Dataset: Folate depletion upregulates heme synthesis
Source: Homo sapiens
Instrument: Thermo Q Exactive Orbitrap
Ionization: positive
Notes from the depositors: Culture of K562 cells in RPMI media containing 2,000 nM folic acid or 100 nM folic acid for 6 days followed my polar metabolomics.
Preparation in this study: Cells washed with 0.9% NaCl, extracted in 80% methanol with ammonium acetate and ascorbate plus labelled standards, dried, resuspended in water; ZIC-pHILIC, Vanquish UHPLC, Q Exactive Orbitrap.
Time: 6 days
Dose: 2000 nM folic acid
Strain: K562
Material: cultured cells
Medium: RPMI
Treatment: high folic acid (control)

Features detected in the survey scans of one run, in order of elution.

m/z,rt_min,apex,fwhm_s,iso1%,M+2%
91.054,2.69,5.3e5,17,-,-
168.123,2.69,4.7e5,11,-,-
159.077,2.69,4.1e5,15,-,-
176.071,2.69,3.6e5,9,-,-
346.096,2.69,3.1e5,9,-,-
355.064,2.69,2.9e5,11,-,-
317.048,2.69,2.9e5,13,-,-
255.061,2.69,2.7e5,30,-,-
129.018,2.72,9.4e5,17,-,-
187.024,2.72,5.2e5,15,-,-
341.098,2.72,4.9e5,62,-,-
121.040,2.72,4.5e5,13,-,-
229.022,2.72,4.4e5,11,-,-
87.052,2.72,3.9e5,9,-,-
229.155,2.72,3.7e5,21,-,-
253.111,2.72,3.5e5,11,-,-
304.300,2.72,2.9e5,39,-,-
209.065,2.72,2.2e5,9,-,-
773.624,2.72,2.0e5,9,-,-
156.029,2.76,1.4e6,17,-,-
146.045,2.76,1.4e6,9,-,-
210.076,2.76,1.3e6,17,-,-
191.055,2.76,1.2e6,13,-,-
246.061,2.76,1.1e6,26,-,-
239.139,2.76,1.1e6,47,-,-
305.087,2.76,8.9e5,17,-,-
160.061,2.76,6.9e5,32,-,-
279.119,2.76,6.1e5,34,-,-
166.014,2.76,5.4e5,13,-,-
282.109,2.76,3.9e5,19,-,-
249.135,2.76,3.8e5,15,-,-
213.040,2.76,3.4e5,36,-,-
211.181,2.76,3.2e5,13,-,-
119.034,2.76,3.1e5,11,-,-
145.050,2.76,2.8e5,13,-,-
338.145,2.76,2.7e5,13,-,-
136.062,2.76,2.5e5,9,-,-
245.066,2.76,2.1e5,15,-,-
238.071,2.79,1.2e6,17,-,-
130.086,2.79,9.9e5,13,-,-
193.061,2.79,8.8e5,21,-,-
225.051,2.79,8.6e5,15,-,-
217.107,2.79,7.7e5,26,-,-
109.076,2.79,6.3e5,21,-,-
311.145,2.79,5.8e5,15,-,-
290.123,2.79,5.6e5,13,-,-
280.175,2.79,4.7e5,11,-,-
384.114,2.79,4.4e5,13,-,-
196.024,2.79,4.0e5,11,-,-
195.029,2.79,3.9e5,17,-,-
350.145,2.79,3.7e5,17,-,-
226.119,2.79,3.7e5,26,-,-
274.056,2.79,3.5e5,26,-,-
173.081,2.79,3.3e5,19,-,-
175.050,2.79,2.8e5,17,-,-
215.056,2.79,2.8e5,9,-,-
205.082,2.79,2.7e5,9,-,-
406.099,2.79,2.6e5,11,-,-
158.154,2.79,2.4e5,9,-,-
315.082,2.79,2.2e5,28,-,-
277.199,2.79,2.2e5,34,-,-
154.050,2.83,1.4e6,15,-,-
250.092,2.83,8.6e5,17,-,-
181.050,2.83,6.8e5,15,-,-
214.119,2.83,6.3e5,21,-,-
164.034,2.83,5.8e5,17,-,-
154.098,2.83,5.6e5,13,-,-
206.045,2.83,4.7e5,19,-,-
145.061,2.83,4.1e5,13,-,-
267.119,2.83,3.4e5,21,-,-
165.042,2.83,2.7e5,9,-,-
286.056,2.83,2.3e5,19,-,-
183.040,2.86,9.3e5,19,-,-
197.045,2.86,9.3e5,15,-,-
128.071,2.86,9.0e5,17,-,-
353.098,2.86,7.2e5,19,-,-
305.134,2.86,6.8e5,17,-,-
206.066,2.86,6.1e5,19,-,-
168.077,2.86,6.0e5,15,-,-
237.039,2.86,4.8e5,9,-,-
340.078,2.86,4.6e5,13,-,-
276.108,2.86,4.6e5,28,-,-
203.103,2.86,4.5e5,39,-,-
257.090,2.86,4.0e5,15,-,-
235.119,2.86,3.6e5,21,-,-
178.123,2.86,3.2e5,73,-,-
324.129,2.86,3.2e5,13,-,-
224.067,2.86,2.8e5,15,-,-
194.045,2.86,2.8e5,24,-,-
333.129,2.86,2.8e5,30,-,-
230.114,2.86,2.7e5,13,-,-
201.051,2.86,2.6e5,15,-,-
161.092,2.86,2.5e5,9,-,-
177.128,2.86,2.3e5,30,-,-
345.130,2.86,2.3e5,9,-,-
287.124,2.86,2.2e5,24,-,-
214.108,2.86,2.2e5,11,-,-
308.097,2.86,1.8e5,9,-,-
747.573,2.86,1.6e5,9,-,-
156.066,2.90,1.2e6,36,-,-
233.077,2.90,1.0e6,15,-,-
107.024,2.90,9.7e5,13,-,-
238.119,2.90,6.3e5,17,-,-
155.075,2.90,4.3e5,9,-,-
357.093,2.90,3.7e5,39,-,-
202.091,2.90,3.2e5,11,-,-
362.108,2.90,3.2e5,26,-,-
124.040,2.90,2.7e5,19,-,-
228.098,2.90,2.7e5,26,-,-
247.093,2.90,2.7e5,39,-,-
186.040,2.90,2.6e5,13,-,-
347.108,2.90,2.4e5,21,-,-
354.140,2.90,2.3e5,9,-,-
217.071,2.90,2.3e5,11,-,-
249.185,2.90,1.7e5,11,-,-
174.040,2.93,1.6e6,15,-,-
114.019,2.93,1.3e6,15,-,-
110.035,2.93,1.3e6,11,-,-
270.061,2.93,1.3e6,24,-,-
174.055,2.93,9.7e5,15,-,-
296.098,2.93,8.2e5,24,-,-
97.076,2.93,7.2e5,13,-,-
338.108,2.93,5.6e5,34,-,-
108.068,2.93,5.4e5,15,-,-
238.082,2.93,4.4e5,34,-,-
204.051,2.93,3.7e5,17,-,-
292.067,2.93,3.6e5,19,-,-
433.146,2.93,3.4e5,17,-,-
293.098,2.93,3.1e5,9,-,-
360.129,2.93,3.1e5,15,-,-
414.103,2.93,2.9e5,11,-,-
189.050,2.93,2.8e5,13,-,-
355.114,2.93,2.8e5,28,-,-
328.103,2.93,2.7e5,9,-,-
176.038,2.93,2.5e5,9,-,-
153.030,2.93,2.4e5,9,-,-
316.103,2.93,2.3e5,19,-,-
130.159,2.93,2.3e5,60,-,-
268.093,2.93,1.9e5,9,-,-
257.029,2.97,8.9e5,17,-,-
358.114,2.97,8.0e5,17,-,-
388.088,2.97,7.6e5,21,-,-
156.079,2.97,5.8e5,13,-,-
147.067,2.97,5.3e5,11,-,-
170.056,2.97,3.8e5,15,-,-
315.032,2.97,3.2e5,17,-,-
297.022,2.97,3.0e5,15,-,-
313.067,2.97,2.8e5,28,-,-
342.082,2.97,2.6e5,26,-,-
423.162,2.97,2.4e5,17,-,-
170.081,2.97,1.6e5,9,-,-
158.081,3.01,8.6e5,15,-,-
180.077,3.01,7.2e5,13,-,-
466.137,3.01,4.5e5,9,-,-
147.077,3.01,3.1e5,24,-,-
202.993,3.01,2.9e5,9,-,-
195.077,3.01,2.6e5,17,-,-
624.178,3.01,2.4e5,21,-,-
158.154,3.01,2.1e5,19,-,-
244.093,3.01,2.0e5,15,-,-
210.040,3.01,1.9e5,15,-,-
178.050,3.04,1.2e6,13,-,-
109.040,3.04,1.1e6,13,-,-
299.088,3.04,1.0e6,21,-,-
310.104,3.04,1.0e6,21,-,-
158.045,3.04,7.1e5,24,-,-
601.102,3.04,6.3e5,19,-,-
290.135,3.04,5.4e5,19,-,-
191.093,3.04,5.3e5,17,-,-
339.082,3.04,3.0e5,28,-,-
199.181,3.04,2.5e5,49,-,-
258.108,3.04,2.2e5,19,-,-
99.008,3.04,2.0e5,9,-,-
357.130,3.04,1.8e5,9,-,-
204.087,3.08,1.3e6,32,-,-
221.113,3.08,5.9e5,15,-,-
283.075,3.08,5.1e5,19,-,-
173.092,3.08,4.9e5,32,-,-
376.088,3.08,4.5e5,28,-,-
173.132,3.08,4.1e5,11,-,-
369.103,3.08,3.0e5,15,-,-
318.119,3.08,2.2e5,11,-,-
240.051,3.11,1.5e6,17,-,-
237.087,3.11,1.1e6,21,-,-
187.108,3.11,8.1e5,13,-,-
285.108,3.11,7.4e5,21,-,-
426.125,3.11,5.9e5,17,-,-
115.050,3.11,5.6e5,11,-,-
123.092,3.11,3.2e5,9,-,-
393.114,3.11,2.6e5,15,-,-
113.024,3.11,2.4e5,28,-,-
150.067,3.11,2.0e5,13,-,-
359.109,3.11,1.9e5,17,-,-
225.051,3.11,1.8e5,9,-,-
268.093,3.11,1.7e5,11,-,-
265.130,3.11,1.7e5,13,-,-
222.097,3.15,1.6e6,24,-,-
454.156,3.15,1.4e6,15,21,-
97.040,3.15,1.4e6,11,-,-
349.124,3.15,1.3e6,15,-,-
